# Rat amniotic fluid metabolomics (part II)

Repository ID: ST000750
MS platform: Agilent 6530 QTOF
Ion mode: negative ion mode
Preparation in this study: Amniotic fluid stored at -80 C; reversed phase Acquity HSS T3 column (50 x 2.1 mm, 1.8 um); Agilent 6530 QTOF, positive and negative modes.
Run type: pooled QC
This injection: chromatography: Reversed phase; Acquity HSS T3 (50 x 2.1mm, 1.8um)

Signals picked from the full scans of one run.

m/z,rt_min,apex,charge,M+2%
126.998,0.80,1.2e4,-,-
307.035,0.80,6.4e3,-,-
89.025,0.81,8.1e5,1,1
187.042,0.81,1.5e5,1,2
179.056,0.81,5.5e4,1,-
186.044,0.81,3.7e4,-,-
240.050,0.83,4.7e4,1,3
173.009,0.83,2.6e4,-,-
155.009,0.83,9.6e3,1,-
298.007,0.83,7.2e3,-,-
352.062,0.83,6.7e3,-,-
394.978,0.83,5.5e3,1,74
128.035,0.84,8.2e5,1,1
257.078,0.84,5.7e4,1,-
185.994,0.84,3.8e4,-,-
308.098,0.84,2.5e4,1,-
218.067,0.84,1.7e4,-,-
337.019,0.84,1.3e4,-,-
187.991,0.84,1.2e4,1,-
247.987,0.84,1.2e4,-,-
146.046,0.84,1.0e4,-,-
430.085,0.84,7.2e3,-,-
280.059,0.84,6.8e3,-,-
394.976,0.84,5.7e3,1,72
164.012,0.85,1.9e4,-,-
372.105,0.85,2.4e4,1,-
112.040,0.86,1.9e4,-,-
112.986,0.86,1.3e4,-,-
116.071,0.86,1.3e4,1,-
190.018,0.86,1.2e4,-,-
131.044,0.86,7.3e3,1,-
173.989,0.88,5.6e3,-,-
145.014,0.89,1.5e4,-,-
243.062,0.90,2.0e4,-,-
148.043,0.90,2.2e4,-,-
180.066,0.90,1.8e4,1,-
281.044,0.90,1.8e4,1,19
157.012,0.90,1.1e4,-,-
216.041,0.90,5.3e3,-,-
346.056,0.91,6.9e3,-,-
111.018,0.91,6.8e3,-,-
262.059,0.92,7.5e3,-,-
189.041,0.93,1.6e5,1,-
115.004,0.94,2.8e4,-,-
205.036,0.94,6.7e3,-,-
88.989,0.96,5.2e5,1,1
148.002,0.96,2.2e4,1,-
214.990,0.96,2.1e4,-,-
160.020,0.96,1.7e4,-,-
216.988,0.96,8.2e3,-,-
201.999,0.96,7.6e3,-,-
306.994,0.96,6.8e3,-,-
260.014,0.96,6.0e3,-,-
188.004,0.96,5.8e3,-,-
278.996,0.97,4.9e4,1,34
134.990,0.97,1.6e4,-,-
208.931,0.97,1.3e4,1,-
383.083,0.97,1.0e4,1,-
237.988,0.97,8.8e3,-,-
292.039,0.97,6.9e3,-,-
424.098,0.97,6.4e3,-,-
150.985,0.98,1.2e4,-,-
156.972,0.98,8.0e3,-,-
208.973,1.00,1.3e4,-,-
191.020,1.01,4.6e5,1,2
303.035,1.01,1.6e4,-,-
111.009,1.01,1.2e4,1,-
270.961,1.01,6.6e3,-,-
405.030,1.02,1.8e4,1,-
310.969,1.02,1.5e4,-,-
248.978,1.02,1.4e4,-,-
288.987,1.02,7.1e3,-,-
427.011,1.02,6.0e3,1,-
332.951,1.03,5.6e3,-,-
157.012,1.04,1.1e4,1,-
173.008,1.05,1.1e4,-,-
129.019,1.05,1.2e4,-,-
135.030,1.06,1.1e4,1,-
117.019,1.07,1.1e5,1,-
174.977,1.07,8.2e3,-,-
236.968,1.07,8.1e3,-,-
73.030,1.07,7.5e3,-,-
229.032,1.07,6.5e3,-,-
215.033,1.09,8.9e3,-,-
238.031,1.13,8.7e3,-,-
128.035,1.18,2.4e5,1,-
185.993,1.18,1.5e4,1,34
247.984,1.18,1.4e4,-,-
257.077,1.18,1.3e4,1,-
196.023,1.18,8.4e3,1,-
240.045,1.18,7.7e3,1,-
331.091,1.18,6.6e3,1,-
164.012,1.18,5.7e3,-,-
372.104,1.19,3.1e4,1,-
115.004,1.22,6.1e3,1,-
130.051,1.23,2.2e4,1,-
151.026,1.25,2.7e4,1,-
160.061,1.25,9.7e3,-,-
292.079,1.25,5.6e3,-,-
248.053,1.26,1.7e4,1,-
